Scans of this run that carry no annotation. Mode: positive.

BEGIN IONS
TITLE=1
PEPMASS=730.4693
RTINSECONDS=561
730.468 100
320.857 7
158.962 6
610.884 6
610.384 6
252.873 5
698.431 5
226.945 5
632.399 4
728.459 4
200.949 3
698.927 3
611.389 3
727.946 3
388.839 3
728.965 3
727.453 3
704.421 2
704.753 2
456.833 2
285.032 2
699.439 2
705.090 2
90.975 2
710.765 2
660.391 2
524.805 2
632.894 2
664.931 1
687.435 1
310.918 1
END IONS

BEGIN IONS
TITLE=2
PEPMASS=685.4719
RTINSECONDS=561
685.472 100
660.403 2
660.074 1
226.948 1
216.916 1
355.063 1
660.745 1
158.959 1
683.420 1
661.403 1
610.386 1
END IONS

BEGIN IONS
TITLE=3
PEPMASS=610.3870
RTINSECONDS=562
610.386 100
227.197 2
200.948 1
END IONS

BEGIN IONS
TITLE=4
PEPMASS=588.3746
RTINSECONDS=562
588.374 100
227.197 3
568.018 1
568.358 1
END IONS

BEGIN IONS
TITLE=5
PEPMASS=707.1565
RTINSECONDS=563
707.156 100
200.948 10
226.948 7
676.431 5
588.370 5
676.924 4
588.875 4
610.392 4
610.888 3
336.922 3
705.438 2
216.918 2
704.428 2
677.433 2
704.097 2
158.960 2
704.755 2
307.259 2
368.881 1
689.777 1
300.894 1
64.978 1
END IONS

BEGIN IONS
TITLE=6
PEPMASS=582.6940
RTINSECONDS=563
227.197 100
582.693 25
228.202 10
252.870 5
541.362 4
END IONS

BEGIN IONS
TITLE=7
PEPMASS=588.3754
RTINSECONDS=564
588.375 100
227.197 2
END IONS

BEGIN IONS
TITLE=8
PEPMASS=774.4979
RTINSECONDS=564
774.498 100
625.377 13
625.881 8
226.947 7
626.381 3
200.948 3
626.873 3
772.473 2
307.258 2
158.961 1
771.496 1
368.880 1
772.007 1
566.357 1
174.954 1
588.384 1
294.934 1
362.928 1
232.909 1
567.363 1
336.923 1
378.905 1
625.306 1
588.882 1
310.923 1
242.844 1
708.463 1
730.113 1
234.907 1
370.877 1
430.899 1
END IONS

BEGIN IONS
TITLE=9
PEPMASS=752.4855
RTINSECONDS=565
752.484 100
603.361 18
603.864 11
604.367 5
226.948 2
604.873 1
307.260 1
216.918 1
END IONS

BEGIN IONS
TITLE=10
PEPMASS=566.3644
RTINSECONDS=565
566.364 100
227.197 1
END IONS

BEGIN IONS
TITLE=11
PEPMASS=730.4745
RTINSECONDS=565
730.475 100
581.353 19
581.853 11
582.356 4
566.364 3
582.858 2
307.260 1
566.863 1
226.947 1
200.950 1
END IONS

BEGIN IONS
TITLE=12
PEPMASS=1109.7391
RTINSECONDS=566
1109.739 100
226.950 2
227.198 1
158.963 1
228.200 1
362.919 1
END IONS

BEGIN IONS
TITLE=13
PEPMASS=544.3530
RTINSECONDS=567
544.352 100
227.199 1
END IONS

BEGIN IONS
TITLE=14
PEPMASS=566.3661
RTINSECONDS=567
566.365 100
226.950 7
158.962 4
90.976 1
227.200 1
184.886 1
226.877 1
END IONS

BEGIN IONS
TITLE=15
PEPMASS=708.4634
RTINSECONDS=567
708.463 100
559.339 18
559.844 11
560.348 5
200.949 4
544.352 4
560.845 2
544.858 2
226.948 1
158.961 1
307.258 1
321.239 1
216.923 1
541.369 1
705.452 1
END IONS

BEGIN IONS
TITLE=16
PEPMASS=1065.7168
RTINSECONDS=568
1065.716 100
END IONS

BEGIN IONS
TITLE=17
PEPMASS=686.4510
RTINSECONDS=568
686.451 100
537.326 22
537.829 11
538.332 4
321.238 2
307.259 1
226.948 1
END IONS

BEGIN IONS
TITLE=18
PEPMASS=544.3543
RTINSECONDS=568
544.353 100
200.951 1
END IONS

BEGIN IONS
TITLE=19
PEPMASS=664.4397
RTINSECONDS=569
664.440 100
515.315 21
515.816 11
516.319 4
226.950 3
200.950 2
321.236 2
516.822 1
158.965 1
184.887 1
307.262 1
END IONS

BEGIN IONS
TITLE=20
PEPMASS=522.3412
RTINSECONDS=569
522.342 100
252.876 1
184.888 1
227.195 1
END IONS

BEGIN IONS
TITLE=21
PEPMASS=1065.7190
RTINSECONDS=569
1065.719 100
226.949 5
1021.704 4
200.950 2
158.961 2
1022.706 2
90.978 1
1023.685 1
352.910 1
336.924 1
592.815 1
472.902 1
456.836 1
216.922 1
227.207 1
140.070 1
END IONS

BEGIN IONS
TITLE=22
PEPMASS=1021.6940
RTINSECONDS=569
1021.694 100
END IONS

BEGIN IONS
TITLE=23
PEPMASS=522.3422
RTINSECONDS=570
522.341 100
227.198 2
184.889 1
252.877 1
END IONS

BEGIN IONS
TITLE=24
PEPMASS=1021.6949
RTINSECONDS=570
1021.695 100
END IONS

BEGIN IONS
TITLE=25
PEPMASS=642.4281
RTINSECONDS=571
642.425 100
493.303 14
640.445 12
493.804 10
200.950 10
226.949 4
158.965 3
252.876 3
494.305 3
216.919 3
639.145 2
174.954 2
639.417 2
312.299 2
184.889 2
497.342 2
242.849 2
541.369 2
END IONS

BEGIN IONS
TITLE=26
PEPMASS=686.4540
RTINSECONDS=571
686.453 100
409.290 7
453.315 5
497.345 4
216.919 4
158.965 3
226.950 3
541.371 3
683.440 2
666.762 2
585.389 2
410.295 2
454.326 2
537.333 1
218.920 1
200.948 1
307.262 1
500.328 1
515.819 1
542.366 1
END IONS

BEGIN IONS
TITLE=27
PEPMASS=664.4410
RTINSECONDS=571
664.440 100
497.341 7
453.317 5
200.951 5
226.949 4
541.374 4
158.962 2
585.393 2
409.286 2
498.346 2
662.932 2
311.289 1
252.874 1
216.919 1
190.921 1
128.951 1
620.719 1
454.323 1
655.429 1
661.423 1
185.888 1
184.888 1
630.422 1
586.392 1
629.429 1
218.919 1
320.865 1
414.774 1
326.895 1
END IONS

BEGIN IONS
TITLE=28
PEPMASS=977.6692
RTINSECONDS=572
977.670 100
END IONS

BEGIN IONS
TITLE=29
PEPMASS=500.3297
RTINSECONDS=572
500.329 100
158.963 25
226.950 16
90.977 15
184.889 5
252.876 5
227.198 2
185.886 2
227.952 1
END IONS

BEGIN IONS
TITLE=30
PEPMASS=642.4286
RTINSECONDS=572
642.427 100
640.440 17
200.952 7
541.367 7
453.319 4
585.393 2
226.949 2
497.346 2
454.320 2
630.438 1
498.347 1
409.300 1
216.920 1
174.953 1
621.059 1
158.963 1
586.397 1
611.411 1
121.103 1
639.930 1
629.417 1
620.720 1
500.330 1
283.268 1
336.928 1
END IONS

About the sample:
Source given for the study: Marine Sediment
Instrument: impact
Method: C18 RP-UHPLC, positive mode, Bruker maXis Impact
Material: marine reef sediment
Extract: 50% methanol
Dataset: SEED Sediment Samples Dec 2018
Keywords: Marine Sediment, Reef, Soil
